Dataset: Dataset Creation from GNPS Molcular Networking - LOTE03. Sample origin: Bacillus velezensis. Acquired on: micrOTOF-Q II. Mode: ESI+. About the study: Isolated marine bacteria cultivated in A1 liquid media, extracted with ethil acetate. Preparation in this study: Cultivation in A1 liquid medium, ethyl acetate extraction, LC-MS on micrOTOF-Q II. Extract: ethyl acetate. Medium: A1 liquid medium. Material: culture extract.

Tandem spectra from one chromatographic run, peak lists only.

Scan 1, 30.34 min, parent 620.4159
msms <- data.frame(mz = c(620.4139, 91.0480, 291.2282, 477.2408, 163.0777, 307.1546, 295.1605, 335.2538, 292.2296, 478.2445, 603.3748, 485.3519, 121.0642, 309.2732, 618.4371, 289.1474, 297.2728, 133.0941, 117.0755, 119.0811, 359.2076, 604.4053),
  abundance = c(100, 11, 10, 9, 5, 5, 5, 5, 4, 4, 4, 4, 3, 2, 2, 2, 2, 2, 2, 2, 2, 2))

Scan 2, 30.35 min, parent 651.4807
msms <- data.frame(mz = c(649.4116, 513.3497, 514.3512, 349.2621, 117.0871, 339.2839, 407.2964, 283.2560, 291.2126, 309.2791, 523.3746, 357.2872, 307.2522, 648.4689, 109.1016, 311.1839),
  abundance = c(100, 23, 13, 12, 11, 11, 9, 7, 6, 6, 6, 5, 5, 4, 4, 3))

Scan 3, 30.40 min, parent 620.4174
msms <- data.frame(mz = c(620.4148, 163.0779, 91.0477, 291.2308, 477.2507, 309.2750, 295.1537, 121.0617, 335.2592, 603.3834, 117.0661, 485.3378, 359.2017, 105.0654, 164.0807, 119.0818, 310.2800, 604.3860, 92.0513, 478.2592, 297.2810, 505.3257),
  abundance = c(100, 12, 12, 9, 6, 5, 4, 4, 4, 3, 3, 2, 2, 2, 1, 1, 1, 1, 1, 1, 1, 1))

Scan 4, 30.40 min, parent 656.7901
msms <- data.frame(mz = c(459.2773, 353.2172, 654.3954, 313.3113, 309.1955, 133.0823, 265.1626, 339.2873, 287.2453, 441.2676, 641.4919, 639.4179, 395.3292, 117.0858, 397.2450, 524.4383, 357.3466, 314.3238, 315.2950, 640.4769, 621.4031, 295.6933),
  abundance = c(100, 94, 70, 57, 53, 53, 44, 44, 42, 40, 39, 36, 34, 32, 29, 28, 28, 27, 27, 27, 26, 25))

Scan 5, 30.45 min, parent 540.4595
msms <- data.frame(mz = c(523.4200, 327.2028, 524.4241, 285.2775, 101.0557, 329.3039, 540.4615, 538.5859, 525.4088, 328.2042, 133.0824, 413.3235, 479.3859, 435.3661, 283.1739, 330.3004, 522.4911, 286.2802),
  abundance = c(100, 46, 29, 21, 19, 18, 15, 14, 9, 9, 8, 6, 6, 6, 6, 4, 4, 3))

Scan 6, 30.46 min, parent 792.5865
msms <- data.frame(mz = c(792.5773, 605.5478, 603.5249, 604.5369, 606.5645, 525.3796, 526.3859, 95.0802, 776.5631, 291.2225, 775.5613, 399.2427, 339.2914, 583.4348, 777.5291, 483.3288, 317.2487, 335.2706, 381.2247, 265.2490, 109.0881, 607.5466),
  abundance = c(100, 83, 75, 51, 24, 20, 12, 11, 10, 10, 10, 10, 7, 6, 5, 5, 5, 5, 5, 5, 5, 5))

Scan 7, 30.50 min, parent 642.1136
msms <- data.frame(mz = c(640.5842, 283.2628, 455.3519, 284.2638, 473.3572, 311.2905, 313.3087, 357.3260, 456.3449, 133.0814, 337.2451),
  abundance = c(100, 46, 24, 7, 7, 5, 4, 4, 4, 4, 3))

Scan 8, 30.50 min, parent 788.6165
msms <- data.frame(mz = c(603.5335, 291.2147, 525.3784, 771.5824, 347.2784, 775.5627, 772.5906, 399.2404, 737.4221, 477.3896, 591.3524, 773.5389, 289.2384, 121.0719, 774.5849, 464.3802, 117.0874, 581.3048, 405.3108, 271.7195, 287.2506, 603.7213),
  abundance = c(100, 68, 50, 38, 27, 23, 20, 19, 18, 17, 17, 16, 15, 15, 14, 14, 14, 13, 13, 12, 12, 12))

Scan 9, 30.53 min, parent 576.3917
msms <- data.frame(mz = c(576.3874, 91.0475, 291.2306, 163.0788, 433.2177, 309.2730, 315.1738, 335.2593, 121.0646, 559.3569, 92.0489, 292.2330, 434.2188, 441.3248, 283.2560, 117.0757, 349.2576, 295.1534, 119.0764, 367.2681, 407.3051, 107.0716),
  abundance = c(100, 35, 31, 26, 18, 10, 9, 7, 6, 6, 6, 6, 5, 5, 5, 5, 5, 5, 4, 3, 3, 3))

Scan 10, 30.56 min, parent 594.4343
msms <- data.frame(mz = c(412.3626, 411.3622, 301.2689, 594.4349, 592.4260, 413.3768, 95.0836, 581.4639, 591.6054, 117.0797, 429.3852, 299.2829, 577.3037, 283.1721, 353.1937, 431.3663, 107.0720, 298.2781, 423.3304, 591.3544, 447.3829, 310.3637),
  abundance = c(100, 80, 32, 25, 21, 18, 16, 16, 12, 11, 11, 11, 10, 10, 10, 9, 9, 9, 9, 8, 8, 8))

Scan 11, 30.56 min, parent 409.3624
msms <- data.frame(mz = c(391.3455, 373.3452, 363.3540, 392.3670, 364.3726, 374.3492, 355.3422, 407.3324, 390.3051, 105.0678, 393.3228, 121.1030, 109.0956, 95.0763, 337.1208, 123.0405, 139.1737, 330.2852, 282.2661, 257.2495, 301.2665, 389.3887),
  abundance = c(100, 54, 45, 42, 19, 16, 16, 14, 13, 13, 13, 10, 9, 8, 7, 7, 6, 6, 6, 6, 6, 6))

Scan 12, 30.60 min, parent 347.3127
msms <- data.frame(mz = c(328.2373, 291.2352, 329.2627, 345.2159, 96.0374, 119.0732, 111.1184, 87.0389, 110.0550, 133.1081, 298.2030, 313.2627, 265.2282, 329.1549, 155.0288, 293.3077, 132.0814, 327.2689, 271.0192, 308.2496, 327.1704, 345.3363),
  abundance = c(100, 58, 52, 52, 51, 50, 48, 47, 46, 44, 44, 44, 42, 41, 40, 40, 39, 39, 36, 36, 36, 36))

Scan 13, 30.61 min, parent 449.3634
msms <- data.frame(mz = c(435.3675, 447.3415, 285.2682, 133.0829, 391.3255, 329.3071, 431.3347, 107.0807, 433.3411, 430.3277, 398.2705, 101.0748, 405.3561, 413.3134, 95.0440, 303.2974, 397.3188, 263.0730, 278.2175, 347.3295, 297.2433, 251.0436),
  abundance = c(100, 16, 9, 9, 8, 7, 6, 6, 5, 5, 5, 4, 4, 4, 4, 3, 3, 3, 3, 3, 3, 3))

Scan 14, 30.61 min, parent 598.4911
msms <- data.frame(mz = c(301.2719, 596.3896, 581.4531, 411.3359, 305.2303, 447.3664, 407.3455, 582.4423, 309.2736, 448.3690, 415.2508, 355.2596, 302.2856, 451.3323, 95.0818, 335.2630, 585.4374, 389.3215, 583.4350, 465.3660, 279.1862, 386.2374),
  abundance = c(100, 58, 30, 26, 24, 23, 21, 20, 20, 19, 17, 17, 17, 16, 16, 15, 14, 14, 13, 13, 12, 12))

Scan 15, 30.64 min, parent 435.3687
msms <- data.frame(mz = c(366.3033, 278.2173, 385.3085, 277.2231, 296.2365, 399.3300, 433.3055, 367.3398, 348.3115, 295.2345, 391.3503, 105.0694, 375.3334, 393.2998, 403.3199, 383.2870, 417.3257, 267.2619, 268.2627, 91.0412, 349.2880, 357.3334),
  abundance = c(100, 50, 28, 25, 25, 19, 17, 16, 15, 15, 15, 14, 13, 13, 12, 12, 12, 11, 11, 11, 11, 9))

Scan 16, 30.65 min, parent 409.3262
msms <- data.frame(mz = c(409.3279, 391.3406, 392.3467, 285.2692, 133.0866, 107.0736),
  abundance = c(100, 25, 6, 2, 1, 1))

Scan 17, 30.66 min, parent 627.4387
msms <- data.frame(mz = c(415.2458, 117.0887, 447.3818, 429.3671, 411.3595, 625.3843, 309.1902, 407.2925, 291.2116, 313.3125, 349.2574, 430.3747, 412.3639, 465.3330, 357.3342, 133.0820, 273.6961, 265.1654, 416.2709, 115.0695, 611.4785, 547.3323),
  abundance = c(100, 96, 95, 83, 68, 61, 61, 59, 55, 43, 42, 36, 36, 35, 34, 33, 31, 29, 29, 27, 27, 27))

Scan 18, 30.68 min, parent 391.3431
msms <- data.frame(mz = c(374.2348, 286.2838, 105.0600, 331.3129, 107.0737, 104.0658, 375.3339, 133.0748, 298.2310, 268.2483, 355.2780, 266.2384, 134.0771, 389.2672, 121.0184, 333.2515, 95.0751, 138.0445, 267.2779, 91.0508, 293.1264, 299.2609),
  abundance = c(100, 84, 76, 62, 61, 60, 60, 57, 57, 56, 56, 55, 53, 51, 45, 45, 44, 43, 42, 40, 40, 40))

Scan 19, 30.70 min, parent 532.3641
msms <- data.frame(mz = c(91.0480, 163.0778, 532.3599, 389.1922, 291.2301, 271.1524, 121.0632, 92.0542, 390.1965, 397.2920, 530.4240, 292.2303, 309.2819, 335.2548, 272.1552, 109.0962, 515.3159, 164.0684, 105.0711, 283.2560, 119.0773, 104.9885),
  abundance = c(100, 71, 70, 52, 44, 24, 23, 15, 12, 11, 11, 11, 10, 8, 7, 7, 7, 6, 6, 5, 5, 5))

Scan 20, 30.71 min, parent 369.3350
msms <- data.frame(mz = c(335.2974, 281.2646, 324.3176, 353.3004, 299.2665, 367.2517, 332.1478, 93.0741, 349.3095, 329.1982, 109.0933, 202.1515, 317.2793, 95.1030, 300.2657, 350.2099, 322.1762, 85.0472, 107.0862, 333.2688, 336.2909, 266.2523),
  abundance = c(100, 83, 83, 39, 35, 34, 31, 30, 30, 30, 29, 28, 26, 26, 26, 26, 25, 22, 22, 22, 21, 21))

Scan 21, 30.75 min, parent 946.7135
msms <- data.frame(mz = c(483.3466, 369.3264, 115.0873, 447.3289, 674.5099, 931.6208, 411.3642, 542.4458, 795.5172, 109.0957, 388.3430, 493.3098, 135.0938, 342.2353, 396.8882, 410.3440, 319.0111, 389.2752, 507.3816, 617.5479, 643.4833, 930.4919),
  abundance = c(100, 94, 84, 78, 76, 75, 73, 71, 71, 67, 67, 67, 65, 65, 65, 65, 62, 60, 60, 60, 60, 60))

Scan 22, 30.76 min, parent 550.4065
msms <- data.frame(mz = c(283.2632, 381.2190, 548.3737, 298.3460, 548.4877, 299.2957, 383.2051, 547.5414, 353.2125, 309.1945, 382.2239, 132.0395, 295.2492, 547.3375, 133.0897, 327.2170, 441.2639, 284.2607, 107.0779, 411.4053, 530.3864, 315.1994),
  abundance = c(100, 56, 38, 34, 28, 25, 25, 22, 21, 19, 18, 15, 15, 15, 14, 14, 14, 14, 13, 13, 13, 13))

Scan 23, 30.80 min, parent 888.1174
msms <- data.frame(mz = c(283.2660, 527.3372, 771.4681, 706.5018, 305.2401, 307.1790, 333.1792, 328.7474, 806.5571, 474.3128, 754.4727, 335.7496, 361.2494, 873.6550, 315.3293, 117.0823, 278.2104, 526.3759, 421.2563, 753.4562, 115.0709, 284.2683),
  abundance = c(100, 56, 53, 49, 36, 34, 34, 33, 33, 31, 31, 31, 31, 31, 29, 29, 28, 28, 27, 26, 26, 26))

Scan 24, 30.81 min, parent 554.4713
msms <- data.frame(mz = c(283.2578, 301.2684, 537.4410, 403.3418, 311.2919, 552.6127, 539.4468, 284.2699, 552.4193, 551.6314, 363.3008, 102.0820, 298.3084, 257.2437, 270.2766, 345.3193, 133.0827, 349.2761, 371.2194, 107.0830, 551.3586, 327.2867),
  abundance = c(100, 49, 48, 38, 29, 27, 25, 24, 23, 20, 20, 17, 15, 15, 15, 14, 13, 12, 12, 11, 11, 11))

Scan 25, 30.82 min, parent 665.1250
msms <- data.frame(mz = c(283.2635, 523.4718, 380.3306, 381.3347, 309.2734, 524.4807, 284.2686, 663.5535, 649.4617, 369.3704, 291.2258, 662.5585, 650.4466, 311.3139, 297.2744, 343.7497, 525.4790, 651.4808, 397.2549, 115.0700, 109.0962, 525.3176),
  abundance = c(100, 100, 94, 49, 43, 41, 25, 22, 20, 16, 15, 14, 13, 11, 10, 10, 8, 8, 8, 7, 7, 7))

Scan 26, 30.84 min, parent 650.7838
msms <- data.frame(mz = c(133.0830, 383.3419, 265.1704, 339.3235, 309.1984, 283.2573, 397.2538, 291.2146, 407.2899, 648.5096, 97.0897, 349.2583, 353.2362, 307.2596, 647.4999, 395.3640, 297.2787, 307.7244, 441.2844, 346.2662, 384.3292, 472.3354),
  abundance = c(100, 84, 81, 81, 80, 75, 69, 62, 57, 51, 46, 46, 45, 44, 42, 42, 38, 36, 36, 36, 35, 34))

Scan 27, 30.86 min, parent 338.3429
msms <- data.frame(mz = c(338.3470, 321.3095, 109.1023, 305.2705, 111.1038, 303.2963, 98.9812, 298.2432, 323.2102, 97.0464, 290.1211, 282.2840, 304.2878, 306.2428, 301.2084, 114.0771, 322.3304, 336.2456, 320.3127, 264.1379, 294.2043, 319.8136),
  abundance = c(100, 47, 22, 22, 19, 18, 16, 15, 15, 14, 14, 13, 13, 13, 13, 13, 12, 11, 11, 10, 10, 10))

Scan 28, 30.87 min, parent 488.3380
msms <- data.frame(mz = c(474.3120, 418.2489, 362.1891, 91.0480, 345.1718, 306.1230, 92.0511, 163.0830, 486.3667, 291.2392, 250.0552, 432.3349, 107.0788, 414.3387, 475.3154, 355.2485, 468.3996),
  abundance = c(100, 97, 48, 36, 17, 9, 8, 6, 6, 5, 5, 5, 4, 4, 4, 3, 3))

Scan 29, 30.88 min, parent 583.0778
msms <- data.frame(mz = c(133.0858, 313.3074, 371.2237, 357.3336, 397.2441, 353.2203, 309.1896, 265.1661, 581.3431, 547.3448, 282.2811, 503.3078, 117.0873, 529.3218, 283.2585, 89.0579, 110.0575, 401.3680, 549.4836, 177.1025, 441.2750, 415.2675),
  abundance = c(100, 93, 88, 71, 69, 67, 64, 53, 52, 41, 33, 32, 31, 29, 28, 28, 27, 26, 24, 24, 23, 23))

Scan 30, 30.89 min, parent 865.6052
msms <- data.frame(mz = c(834.6181, 314.3122, 412.3059, 858.0919, 357.3289, 531.3427, 328.7386, 421.2443, 355.2273, 851.5410, 372.7698, 273.2418, 333.1734, 552.2973, 282.1809, 282.6868, 342.7723, 573.4407, 296.6924, 360.7212, 639.3931, 694.4397),
  abundance = c(100, 99, 88, 76, 74, 69, 61, 61, 59, 58, 55, 54, 54, 52, 50, 50, 49, 48, 47, 47, 46, 46))

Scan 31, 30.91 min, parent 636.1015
msms <- data.frame(mz = c(297.2768, 634.4324, 311.3313, 369.3738, 117.0855, 309.2023, 101.0556, 619.5465, 309.2703, 339.3286, 291.2157, 353.2129, 377.3044, 298.2725, 283.2625, 634.5797, 133.0853, 397.2325, 633.5440, 327.2051, 265.1674, 383.3619),
  abundance = c(100, 43, 42, 36, 35, 30, 29, 29, 25, 24, 23, 23, 22, 21, 20, 19, 19, 18, 17, 17, 17, 16))

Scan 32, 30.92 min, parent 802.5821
msms <- data.frame(mz = c(283.2615, 802.5887, 284.2641, 786.5419, 785.5595, 787.5508, 437.3572, 431.2579, 415.3288, 311.3357, 358.2757, 423.2795, 321.7485, 399.3256, 301.2775, 405.2111, 355.2814, 741.5280),
  abundance = c(100, 49, 21, 12, 11, 9, 5, 5, 4, 4, 4, 4, 4, 3, 3, 3, 3, 3))

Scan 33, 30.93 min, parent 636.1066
msms <- data.frame(mz = c(297.2839, 311.3311, 339.3239, 634.4273, 133.0850, 369.3770, 377.3230, 309.1975, 283.2609, 117.0897, 619.5480, 383.3560, 397.2402, 340.3329, 265.1647, 349.2576, 633.4626, 291.2180, 353.2155, 290.2216, 405.3214, 95.0773),
  abundance = c(100, 99, 88, 85, 71, 68, 58, 57, 56, 55, 54, 53, 51, 42, 40, 39, 39, 38, 34, 32, 31, 28))

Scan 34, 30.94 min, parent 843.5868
msms <- data.frame(mz = c(843.5873, 313.3105, 836.0737, 101.0589, 357.3239, 133.0858, 273.0894, 837.5416, 698.5405, 283.2591, 265.1776, 437.3200, 309.1920, 89.0518, 427.2570, 741.5061, 342.7850, 296.1875, 319.7463, 282.1945, 321.7362, 835.0618),
  abundance = c(100, 67, 66, 53, 48, 42, 40, 35, 33, 33, 31, 28, 28, 27, 27, 27, 26, 26, 26, 25, 25, 25))

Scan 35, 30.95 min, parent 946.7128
msms <- data.frame(mz = c(101.0586, 407.3260, 946.7079, 535.4721, 117.0772, 647.9319, 931.6631, 525.3765, 394.2404, 266.2125, 389.2827, 425.3087, 333.2368, 560.8989, 930.6439, 282.1850, 677.6887, 463.2285, 932.6625, 733.5991, 146.0844, 430.3063),
  abundance = c(100, 85, 76, 74, 64, 60, 60, 57, 54, 51, 48, 48, 47, 47, 47, 46, 46, 45, 45, 44, 43, 43))

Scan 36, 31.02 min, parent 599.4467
msms <- data.frame(mz = c(597.4017, 596.3914, 585.4451, 415.2592, 582.4300, 584.4807, 311.1855, 291.2173, 583.4227, 109.0970, 369.3515, 327.1992, 425.3206, 580.4220, 447.3186, 495.3717, 483.3984, 553.4866, 349.2435, 460.2998, 313.2815, 407.3091),
  abundance = c(100, 95, 85, 84, 64, 57, 49, 48, 46, 46, 43, 43, 40, 39, 38, 38, 38, 36, 36, 35, 34, 34))

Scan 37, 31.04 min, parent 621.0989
msms <- data.frame(mz = c(309.1888, 353.2195, 133.0796, 327.1935, 383.3506, 619.4929, 339.3338, 111.1151, 297.2838, 265.1616, 291.2275, 397.2520, 309.2796, 618.5935, 97.0785, 281.1064, 591.3416, 415.2426, 95.0757, 283.2566, 441.2996, 407.2871),
  abundance = c(100, 100, 98, 79, 78, 71, 69, 66, 58, 54, 52, 52, 52, 48, 47, 46, 45, 43, 42, 40, 39, 38))

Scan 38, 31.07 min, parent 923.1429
msms <- data.frame(mz = c(291.2188, 909.3813, 331.1459, 452.2517, 511.3640, 260.1019, 506.4518, 299.2575, 389.7663, 408.2390, 136.1173, 377.0931, 494.4922, 543.5911, 311.2811, 355.0815, 483.3548, 727.4185, 447.3544, 295.2537, 381.3700, 398.3133),
  abundance = c(100, 69, 61, 59, 59, 56, 55, 54, 54, 54, 52, 52, 52, 51, 49, 49, 49, 49, 48, 46, 46, 45))

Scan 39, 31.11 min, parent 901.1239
msms <- data.frame(mz = c(341.1315, 342.1373, 323.1262, 339.3319, 766.4589, 328.1969, 642.5132, 320.1014, 409.3063, 497.8666, 387.3343, 410.7524, 821.5746, 885.5995, 96.0835, 282.1910, 822.0811, 865.6792, 284.1749, 111.0295, 345.3402, 535.2471),
  abundance = c(100, 38, 33, 29, 29, 27, 25, 24, 23, 23, 22, 22, 22, 22, 21, 21, 21, 21, 20, 20, 20, 20))

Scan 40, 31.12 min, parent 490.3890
msms <- data.frame(mz = c(146.0582, 164.0686, 120.0388, 435.3933, 417.3828, 349.3511, 147.0552, 117.0491, 389.3617, 128.0447, 118.0546, 91.0429, 337.3015, 459.3205, 457.3549, 109.1016, 430.3175, 107.0750, 350.3730, 473.3635, 105.0376, 418.3690),
  abundance = c(100, 19, 10, 9, 8, 8, 7, 6, 6, 6, 6, 6, 5, 5, 5, 4, 4, 4, 4, 4, 4, 4))

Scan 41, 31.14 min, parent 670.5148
msms <- data.frame(mz = c(283.2612, 670.5070, 284.2657, 653.4867, 654.4739, 285.2643, 415.3433, 655.4884, 668.4769),
  abundance = c(100, 34, 24, 17, 9, 4, 4, 3, 3))

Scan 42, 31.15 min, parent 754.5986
msms <- data.frame(mz = c(736.5709, 574.5196, 737.5695, 556.5049, 575.5179, 276.2679, 280.2581, 538.4981, 557.5143, 394.3270, 738.5846, 558.5154, 277.2663, 576.5336, 739.5768, 294.2755, 510.4993, 108.0815, 376.3055, 559.5240, 539.4857, 105.0613),
  abundance = c(100, 87, 53, 50, 39, 30, 17, 16, 16, 12, 11, 11, 10, 7, 7, 6, 5, 5, 5, 4, 4, 4))

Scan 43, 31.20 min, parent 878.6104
msms <- data.frame(mz = c(339.3168, 107.0700, 383.3584, 800.0626, 564.3738, 265.1614, 870.5928, 335.2276, 441.2588, 309.1978, 318.7149, 399.2374, 626.0863, 291.2308, 442.2596, 421.8858, 503.4467, 296.1823, 254.2159, 325.1872, 376.3409, 787.7065),
  abundance = c(100, 59, 54, 51, 48, 47, 46, 45, 42, 40, 38, 38, 37, 36, 36, 36, 34, 33, 32, 32, 32, 32))

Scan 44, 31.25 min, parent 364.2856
msms <- data.frame(mz = c(108.0427, 312.2337, 330.2402, 126.0510, 109.0419, 331.2427),
  abundance = c(100, 14, 13, 8, 7, 6))

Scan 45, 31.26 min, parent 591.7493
msms <- data.frame(mz = c(101.0536, 589.5008, 309.1769, 339.3146, 349.2606, 371.2209, 287.1988, 305.2379, 117.0853, 311.1976, 398.2202, 482.3421, 291.2400, 444.3657, 331.2703, 327.1999, 353.2184, 485.2923, 375.3219, 269.1871, 351.2244, 397.2447),
  abundance = c(100, 76, 50, 40, 38, 36, 33, 33, 32, 32, 29, 29, 29, 28, 27, 25, 24, 24, 24, 24, 23, 23))

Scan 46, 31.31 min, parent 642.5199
msms <- data.frame(mz = c(415.2534, 642.5153, 625.4857, 626.4877, 416.2619, 640.4659, 343.3207, 627.4876, 133.0780, 284.2084, 371.2203, 459.2652, 628.4351, 353.2554, 623.5322, 397.3000, 292.7313, 313.2863, 369.3377, 417.2400, 639.4133, 640.9689),
  abundance = c(100, 99, 67, 30, 24, 10, 8, 7, 7, 7, 6, 5, 5, 5, 5, 4, 4, 4, 4, 4, 4, 3))

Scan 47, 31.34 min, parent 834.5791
msms <- data.frame(mz = c(339.3278, 826.5656, 383.3359, 133.0868, 827.0613, 755.5082, 397.2270, 355.2872, 274.1859, 296.1916, 377.3144, 384.3482, 265.1487, 828.0665, 97.0928, 340.3296, 603.4573, 353.2148, 541.3745, 573.3113, 703.9388, 755.0042),
  abundance = c(100, 83, 81, 69, 68, 62, 60, 57, 52, 50, 49, 49, 46, 44, 43, 43, 39, 36, 36, 35, 34, 34))

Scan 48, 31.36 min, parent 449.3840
msms <- data.frame(mz = c(399.3209, 283.2569, 435.3588, 447.3638, 389.3315, 415.3169, 329.3044, 259.1674, 417.3366, 433.3112, 414.3081, 301.1973, 279.2712, 374.1278, 338.0775, 107.0917, 339.2578, 355.3156, 287.3205, 319.2406, 316.1281, 121.1290),
  abundance = c(100, 70, 67, 39, 28, 15, 14, 14, 13, 12, 11, 10, 10, 9, 9, 9, 9, 9, 9, 9, 8, 8))

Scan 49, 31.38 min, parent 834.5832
msms <- data.frame(mz = c(834.5746, 826.5568, 133.0843, 827.0783, 755.5309, 827.5630, 117.0873, 339.3303, 355.2901, 383.3470, 95.0807, 376.8002, 826.0568, 109.0984, 701.4216, 420.8278, 756.0416, 295.6861, 309.1999, 113.0568, 828.5439, 399.2991),
  abundance = c(100, 40, 32, 29, 23, 22, 21, 19, 16, 16, 16, 16, 15, 12, 11, 11, 11, 10, 9, 9, 9, 9))

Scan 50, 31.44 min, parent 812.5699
msms <- data.frame(mz = c(812.5803, 804.5573, 311.2938, 805.0608, 133.0852, 117.0879, 804.0399, 339.3256, 383.3538, 353.2074, 312.2874, 805.5589, 295.6855, 384.3587, 355.2916, 399.3141, 398.8090, 733.5240, 376.7993, 371.2322, 443.3357, 339.7120),
  abundance = c(100, 56, 50, 34, 24, 23, 22, 20, 16, 14, 11, 11, 11, 10, 10, 10, 10, 9, 9, 8, 8, 8))

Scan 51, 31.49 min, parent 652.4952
msms <- data.frame(mz = c(309.2780, 310.2800, 635.4685, 636.4716, 351.2969, 115.0818, 369.3107, 297.2756),
  abundance = c(100, 21, 18, 7, 5, 4, 4, 4))

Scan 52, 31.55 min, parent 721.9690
msms <- data.frame(mz = c(721.9632, 713.4579, 313.3056, 306.1501, 352.2449, 719.5261, 713.9426, 262.1325, 284.1402, 330.2293, 397.2300, 309.1864, 133.0838, 291.2085, 314.3016, 351.2423, 577.5104, 374.2542, 374.7652, 357.3293, 633.4510, 369.3672),
  abundance = c(100, 27, 26, 20, 18, 17, 17, 17, 16, 15, 12, 11, 11, 10, 10, 9, 9, 9, 9, 9, 8, 8))

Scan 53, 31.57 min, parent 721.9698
msms <- data.frame(mz = c(721.9686, 284.1397, 713.4570, 313.3077, 352.2480, 262.1244, 357.3404, 353.2163, 713.9675, 311.3070, 306.1603, 309.1983, 133.0796, 578.5270, 374.2572, 341.3329, 328.1703, 707.5143, 719.5444, 708.5409, 396.2747, 115.0713),
  abundance = c(100, 39, 32, 31, 27, 27, 25, 21, 18, 17, 16, 16, 16, 15, 14, 13, 13, 12, 12, 10, 10, 10))

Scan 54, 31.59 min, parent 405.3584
msms <- data.frame(mz = c(283.2647, 388.2764, 386.3013, 132.0416, 361.3262, 284.2533, 368.3005, 403.3147, 133.0767, 281.2318, 95.0803, 322.1350, 369.3267, 150.0515, 362.0903, 109.0723, 350.2971, 258.2194, 310.1510, 97.0103, 286.1831, 269.2412),
  abundance = c(100, 15, 14, 13, 13, 13, 12, 10, 9, 8, 8, 7, 7, 7, 7, 7, 7, 7, 7, 7, 7, 6))

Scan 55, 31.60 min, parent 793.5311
msms <- data.frame(mz = c(605.5536, 606.5395, 604.5304, 341.3482, 437.2489, 95.0803, 543.3881, 393.2108, 305.1414, 603.5234, 607.5308, 292.2117, 483.3351, 424.3108, 269.1689, 391.2100, 283.2987, 372.3446, 606.7215, 113.0587, 282.2358, 713.9883),
  abundance = c(100, 37, 31, 21, 16, 15, 13, 13, 12, 12, 12, 11, 11, 11, 11, 10, 10, 10, 10, 10, 10, 10))

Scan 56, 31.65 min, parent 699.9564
msms <- data.frame(mz = c(699.9527, 262.1269, 284.1454, 313.3069, 353.2169, 310.2815, 306.1516, 309.2780, 697.5204, 395.3105, 691.4388, 357.3326, 374.2460, 309.1853, 352.2501, 697.3156, 352.7385, 133.0871, 394.2997, 692.4370, 315.2733, 680.5035),
  abundance = c(100, 56, 39, 38, 29, 28, 25, 24, 24, 23, 22, 22, 19, 18, 18, 16, 15, 15, 14, 14, 12, 12))

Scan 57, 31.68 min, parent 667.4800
msms <- data.frame(mz = c(313.3060, 311.2838, 357.3404, 283.2602, 101.0558, 133.0832, 667.4894, 309.1975, 353.2225, 658.9750, 117.0875, 397.2485, 659.4807, 341.7719, 265.1665, 295.6908, 665.4655, 363.7912, 319.7706, 367.3564, 342.2839, 274.1823),
  abundance = c(100, 77, 70, 58, 45, 44, 42, 38, 37, 35, 33, 31, 29, 27, 26, 25, 22, 20, 19, 18, 18, 18))

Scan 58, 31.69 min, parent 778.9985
msms <- data.frame(mz = c(299.7281, 341.3479, 270.7078, 328.7658, 369.3674, 383.3562, 356.3052, 770.5218, 291.1976, 309.2049, 306.7594, 97.0924, 762.4465, 457.4619, 276.2020, 284.1267, 115.0706, 269.7074, 311.3138, 316.2773, 763.6512, 425.3175),
  abundance = c(100, 98, 63, 50, 47, 42, 35, 35, 33, 31, 31, 29, 28, 26, 26, 26, 25, 25, 25, 25, 25, 25))

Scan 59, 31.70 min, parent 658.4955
msms <- data.frame(mz = c(291.2175, 349.2553, 656.5148, 459.2827, 117.0895, 407.2973, 465.3538, 315.2901, 643.4980, 639.5077, 640.4973, 466.3282, 408.3021, 523.3834, 335.2326, 460.2858, 443.2921, 641.4708, 353.2581, 271.2628, 642.4761, 103.0715),
  abundance = c(100, 94, 82, 73, 65, 62, 61, 54, 38, 36, 34, 34, 32, 32, 30, 28, 25, 24, 24, 23, 21, 20))

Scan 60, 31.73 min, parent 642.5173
msms <- data.frame(mz = c(642.5114, 625.4846, 626.4911, 415.2506, 343.3167, 101.0540, 299.2978, 627.4813, 416.2626, 309.1909, 639.6020, 640.6094, 371.2345, 300.2939, 327.1961, 133.0861, 353.2114, 397.2382, 344.3178, 265.1641, 537.4319, 581.4718),
  abundance = c(100, 92, 38, 27, 16, 13, 12, 9, 7, 7, 7, 6, 6, 5, 5, 4, 4, 4, 4, 4, 4, 4))

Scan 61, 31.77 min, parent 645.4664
msms <- data.frame(mz = c(313.3076, 133.0847, 357.3373, 265.1618, 101.0546, 353.2182, 645.4645, 524.8285, 636.9564, 637.4571, 309.1918, 642.5128, 625.4890, 626.4863, 341.7771, 117.0852, 397.2409, 643.5158, 319.7663, 637.9556, 314.3158, 415.2561),
  abundance = c(100, 89, 60, 46, 42, 42, 39, 34, 34, 34, 33, 31, 30, 29, 28, 28, 25, 23, 20, 19, 19, 17))

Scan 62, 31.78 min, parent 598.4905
msms <- data.frame(mz = c(581.4560, 598.4871, 371.2262, 582.4659, 299.2936, 343.3197, 411.3545, 372.2309, 583.4542, 327.1978, 283.1756, 412.3672, 309.1892, 537.4417, 300.3022, 493.4148),
  abundance = c(100, 54, 43, 38, 20, 16, 11, 8, 7, 7, 7, 5, 4, 4, 4, 4))

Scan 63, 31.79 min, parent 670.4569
msms <- data.frame(mz = c(133.0833, 668.6101, 313.3077, 667.9791, 357.3373, 659.4682, 117.0882, 353.2206, 309.1903, 311.2930, 283.2596, 667.4911, 658.9666, 341.7761, 314.3116, 659.9603, 397.2450, 363.7925, 342.2756, 265.1671, 547.3444, 358.3417),
  abundance = c(100, 67, 66, 54, 47, 47, 36, 27, 27, 26, 26, 23, 23, 22, 21, 20, 20, 19, 19, 19, 18, 17))
